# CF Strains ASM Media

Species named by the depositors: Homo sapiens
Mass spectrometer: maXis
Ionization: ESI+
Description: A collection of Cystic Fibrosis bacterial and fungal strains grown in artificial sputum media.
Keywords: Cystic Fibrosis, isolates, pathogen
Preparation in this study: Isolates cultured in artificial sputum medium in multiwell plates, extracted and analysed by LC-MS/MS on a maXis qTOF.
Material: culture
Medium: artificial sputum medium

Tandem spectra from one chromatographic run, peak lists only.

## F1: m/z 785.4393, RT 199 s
mz = { 359.154,360.157,785.430,310.213,399.296,262.101,328.224,122.888,470.899,459.490,213.107,341.153,216.144,400.163,226.120,414.189,197.124,401.169,255.171,427.288,709.542,216.211,199.178,302.174,458.830,477.205,602.019,185.167 };
intensity = { 100,29,22,17,17,16,14,13,13,12,12,12,11,11,11,11,11,11,10,10,10,10,10,10,10,10,9,9 };

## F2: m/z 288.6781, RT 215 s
mz = { 110.069,223.162,178.132,141.098,120.073,220.140,133.067,110.009,116.067,224.155,242.043,165.027,189.018,251.147,168.059,93.040,179.139,198.928,252.154,275.077,221.141,123.078,233.115,179.115,171.150,136.931,196.004,213.060 };
intensity = { 100,28,24,16,16,15,15,14,14,14,14,13,13,13,12,12,12,12,12,12,12,11,11,11,10,10,10,9 };

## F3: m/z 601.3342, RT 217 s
mz = { 203.101,300.168,141.100,272.174,302.170,399.235,204.101,185.086,129.100,583.714,301.171,160.042,172.111,197.128,121.035,262.830,158.094,173.092,230.089,411.697,143.107,276.094,218.965,159.089,136.069,187.089,310.108,130.075 };
intensity = { 100,82,41,41,34,28,25,24,17,17,16,15,15,15,15,15,15,15,15,15,14,14,14,14,14,14,14,13 };

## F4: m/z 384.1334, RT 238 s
mz = { 223.087,211.087,212.085,366.119,273.096,224.087,226.063,280.075,184.071,200.952,186.050,283.067,264.036,323.060,208.076,314.172,170.002,365.968,109.071,225.097,334.060,382.103,382.414,233.919,252.928,180.066,352.109,120.066 };
intensity = { 100,48,20,18,17,17,15,14,14,14,13,13,12,12,12,12,11,11,10,10,10,10,10,10,10,10,10,9 };

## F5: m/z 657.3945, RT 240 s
mz = { 360.191,263.138,361.198,264.140,657.387,115.036,288.018,298.216,221.108,188.084,283.080,183.147,303.091,326.201,282.138,295.064,278.872,375.202,468.138,465.286,263.194,265.149,282.886,209.046,401.189,162.093,183.109,185.814 };
intensity = { 100,50,32,21,19,17,15,14,13,13,13,13,13,13,12,12,12,12,12,12,12,12,12,11,11,11,11,11 };

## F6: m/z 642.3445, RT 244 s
mz = { 300.151,301.158,203.101,203.131,204.135,314.951,505.173,553.886,639.376,532.951,204.112,587.225,185.127,624.281,553.190,399.227,176.193,547.323,320.938,327.060,426.990,528.235,398.812,604.924,182.078,430.229,608.876,300.195 };
intensity = { 100,67,61,54,53,49,47,46,46,45,43,43,41,41,40,39,38,38,38,38,37,37,36,36,35,35,35,34 };

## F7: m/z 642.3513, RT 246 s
mz = { 300.157,203.101,436.233,301.157,273.760,227.189,171.111,181.949,229.116,568.413,453.032,182.088,195.115,639.387,277.115,523.085,534.724,639.422,107.961,133.083,240.977,310.049,302.165,374.171,510.289,204.104,384.220,492.273 };
intensity = { 100,81,52,49,40,32,31,31,30,30,29,28,28,28,28,28,27,27,27,26,26,26,25,25,25,24,24,24 };

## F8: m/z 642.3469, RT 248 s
mz = { 300.154,301.156,283.054,203.103,447.225,86.101,233.163,273.122,302.960,103.058,510.918,244.095,503.923,462.068,468.818,250.160,303.164,249.164,501.223,321.654,214.144,230.111,309.161,471.046,585.021,182.080,587.086,227.183 };
intensity = { 100,38,21,19,18,17,17,16,16,16,16,15,14,14,14,14,14,13,13,13,13,12,12,12,12,12,12,12 };

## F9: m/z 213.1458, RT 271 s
mz = { 159.066,172.075,130.062,184.075,158.061,91.051,118.067,109.106,120.043,191.051,196.059,117.053,144.051,131.045,162.048,183.069,131.084,144.120 };
intensity = { 100,17,16,12,9,6,6,6,6,5,5,4,4,4,4,4,4,4 };

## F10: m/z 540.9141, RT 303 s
mz = { 379.033,381.030,352.947,354.945,540.914,153.000,538.920,380.034,210.067,382.033,353.948,200.954,182.070,202.950,211.072,444.930,383.034,380.082,181.060,457.946,274.023,226.059,379.091,154.000,371.021,442.927,258.955,198.996 };
intensity = { 100,97,55,53,33,30,24,21,19,19,17,13,12,10,8,8,7,7,7,7,6,6,6,5,5,5,5,5 };

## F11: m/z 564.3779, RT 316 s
mz = { 564.374,201.124,328.921,410.182,277.052,398.896,307.032,490.542,315.117,184.138,202.135,395.125,470.162,140.087,388.009,562.152,325.914,339.126,351.836,347.179,318.021,338.054,448.306,436.960,285.161,537.274,258.108,354.069 };
intensity = { 100,55,50,46,45,45,44,42,40,40,39,39,38,37,37,37,36,36,36,35,34,31,31,30,30,30,29,29 };

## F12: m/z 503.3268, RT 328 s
mz = { 260.163,244.168,245.172,261.166,262.171,159.066,130.066,245.030,56.957,299.156,418.986,120.079,108.039,258.130,501.317,82.898,131.006,152.064,166.989,220.025,242.153,382.170,425.025,58.087,305.109,120.978,244.894,301.830 };
intensity = { 100,90,21,18,10,8,7,6,6,6,6,6,5,5,5,5,5,5,5,5,5,5,4,4,4,4,4,4 };

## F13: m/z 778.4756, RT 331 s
mz = { 260.163,261.169,144.050,477.022,685.008,257.919,284.882,184.837,181.860,504.856,109.085,631.199,411.971,166.973,171.131,448.886,190.996,184.009,217.901,693.992,730.021,367.106,683.781,614.885,631.664,262.166,596.015,641.383 };
intensity = { 100,11,10,10,10,10,10,9,8,8,8,7,7,7,7,7,7,7,7,7,7,6,6,6,6,6,6,6 };

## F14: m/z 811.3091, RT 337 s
mz = { 425.134,426.136,427.139,315.142,428.144,215.061,364.840,622.039,149.007,340.823,425.199,443.273,409.162,388.828,410.161,428.228,507.034,158.009,527.938,648.021,178.918,463.145,588.739,621.008,659.334,686.217,292.689,330.925 };
intensity = { 100,29,17,10,10,10,9,9,9,9,8,8,8,8,8,8,8,8,8,8,7,7,7,7,7,7,7,7 };

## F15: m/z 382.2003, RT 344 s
mz = { 260.165,261.165,159.066,186.090,162.056,260.194,110.972,175.068,261.211,173.090,127.059,134.064,172.071,197.015,145.047,46.993,173.072,98.059,160.072,373.998,256.284,132.082,258.136,307.095,90.966,187.090,202.115,157.911 };
intensity = { 100,26,19,17,16,15,13,12,12,11,11,10,10,10,10,9,9,9,9,9,9,9,9,8,8,8,8,8 };

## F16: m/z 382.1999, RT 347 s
mz = { 260.165,261.165,202.109,159.075,173.089,119.051,123.042,293.111,238.972,149.076,162.053,189.050,129.052,149.017,287.101,215.079,242.934,331.222,251.987,133.064,158.061,314.870,193.103,186.086,262.083,129.023,260.210,187.011 };
intensity = { 100,39,16,13,13,12,12,11,11,10,10,10,10,10,10,10,10,10,9,9,9,9,9,8,8,8,8,8 };

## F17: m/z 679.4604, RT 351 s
mz = { 679.459,455.222,184.986,466.085,605.742,415.291,634.876,175.118,157.001,622.028,561.044,191.139,237.193,479.557,453.189,363.448,585.204,379.218,516.722,676.524,575.245,132.986,385.894,413.215,476.754,270.236,497.900,404.885 };
intensity = { 100,13,12,12,11,11,11,11,10,10,10,10,10,10,9,9,9,9,9,9,9,9,9,9,9,8,8,8 };

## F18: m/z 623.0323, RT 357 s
mz = { 540.007,623.032,558.010,477.989,331.950,541.010,415.967,558.098,269.927,287.953,395.961,351.971,332.941,475.996,289.943,416.963,335.060,413.981,478.382,312.019,299.743,414.989,539.571,186.960,457.985,125.006,323.199,99.992 };
intensity = { 100,85,43,38,26,25,14,12,11,11,11,10,10,9,9,9,8,8,8,8,8,8,8,8,8,8,8,7 };

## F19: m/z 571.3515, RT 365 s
mz = { 286.179,287.182,437.196,189.967,185.958,292.047,121.096,205.119,261.890,295.150,479.005,205.085,251.186,292.009,173.027,282.960,386.769,218.971,443.851,356.839,514.988,446.267,142.946,295.823,438.193,423.003,478.344,309.930 };
intensity = { 100,28,27,16,14,14,14,13,12,12,12,12,12,12,12,12,12,11,11,11,10,10,10,10,10,10,10,9 };

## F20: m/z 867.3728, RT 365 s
mz = { 453.167,454.168,455.171,437.193,437.226,456.180,455.243,790.107 };
intensity = { 100,28,10,9,5,5,3,3 };

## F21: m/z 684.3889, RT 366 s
mz = { 270.184,271.193,268.170,269.172,437.189,439.195,149.012,146.083,438.189,616.157,270.237,461.012,569.119,272.190,286.182,522.067,455.145,511.151,274.211,643.020,207.088,274.174,511.099,442.972,521.005,267.107,556.097,416.206 };
intensity = { 100,48,26,23,23,20,17,16,15,15,15,14,13,13,13,12,12,12,12,12,11,11,11,10,10,10,9,9 };

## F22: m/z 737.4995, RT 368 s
mz = { 737.505,437.195,644.006,438.196,117.088,151.004,323.321,184.071,376.810,437.259,115.036,417.209,491.119,207.051,533.002,176.132,648.695,551.452,136.078,164.002,468.517,160.900,355.069,321.109,324.129,645.019,244.129,345.156 };
intensity = { 100,66,25,19,13,13,13,13,12,12,12,12,11,11,11,10,10,10,9,9,9,9,9,9,9,8,8,8 };

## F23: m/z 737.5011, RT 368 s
mz = { 737.503,437.194,643.996,117.090,438.186,291.225,459.269,157.016,119.095,734.567,452.174,114.921,292.213,184.078,415.218,698.472,433.857,124.993,234.175,164.004,115.041,539.331,487.136,318.195,511.979,645.016,351.184,690.389 };
intensity = { 100,37,14,12,9,8,8,7,7,7,7,7,7,7,7,7,6,6,6,6,6,5,5,5,5,5,5,5 };

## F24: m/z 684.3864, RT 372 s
mz = { 270.185,272.201,271.186,235.284,235.122,622.039,320.190,437.192,273.205,235.077,80.946,231.966,232.142,531.122,200.099,325.724,394.102,591.078,438.220,439.204,609.191,331.182,538.777,184.074,238.067,342.157,490.062,415.186 };
intensity = { 100,45,22,8,7,7,6,6,6,6,6,6,6,6,6,6,6,6,6,5,5,5,5,5,5,5,5,5 };

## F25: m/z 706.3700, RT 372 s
mz = { 437.192,438.200,184.074,644.013,245.002,272.200,288.190,295.027,437.533,437.259,363.835,203.131,605.639,436.208,564.506,597.123,421.802,689.016,484.922,449.932,479.932,289.200,375.326,615.108,464.974,511.763,302.950,321.183 };
intensity = { 100,57,30,14,12,12,12,12,12,11,11,11,10,10,10,10,10,10,10,10,10,9,9,9,9,9,9,9 };

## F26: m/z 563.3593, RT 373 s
mz = { 294.181,292.167,289.192,272.205,273.202,293.167,295.186,207.996,177.041,309.199,173.904,293.222,466.956,498.831,235.025,261.166,287.182,274.211,357.098,476.137,200.088,180.958,288.199,290.196,283.070,312.190,363.073,315.043 };
intensity = { 100,33,30,25,24,22,16,15,14,13,13,13,12,12,12,12,11,11,11,11,11,11,11,11,10,10,10,10 };

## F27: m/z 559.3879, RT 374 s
mz = { 272.199,288.195,270.185,273.202,289.198,271.186,290.202,86.090 };
intensity = { 100,81,28,19,19,12,5,3 };

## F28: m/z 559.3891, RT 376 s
mz = { 272.200,288.195,270.184,289.199,273.204,271.189,287.354,201.040,290.200,270.236,268.266,243.725,429.043,108.029,101.028,160.082,241.036,288.239 };
intensity = { 100,77,34,23,21,11,4,4,4,4,4,4,4,3,3,3,3,3 };

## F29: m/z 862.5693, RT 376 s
mz = { 288.194,289.199,525.142,484.275,287.212,576.251,749.028,213.168,604.544,185.127,575.388,217.125,321.027,548.995,289.146,551.037,203.054,209.110,720.146,789.728,373.898,268.966,684.286,438.049,546.929,605.551,290.205,751.680 };
intensity = { 100,18,12,10,9,9,9,9,8,8,8,7,7,7,7,7,7,7,7,7,7,6,6,5,5,5,5,5 };

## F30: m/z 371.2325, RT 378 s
mz = { 339.206,200.059,172.065,201.059,371.230,340.216,213.072,214.068,201.099,130.997,140.068,188.092,197.068,198.077,202.109,174.083,339.255,304.061,186.083,214.106,240.077,311.205,191.029,184.063,199.046,169.956,133.087,145.071 };
intensity = { 100,44,27,25,25,20,17,16,16,14,14,14,13,13,13,13,13,12,12,12,12,12,11,11,11,10,10,10 };
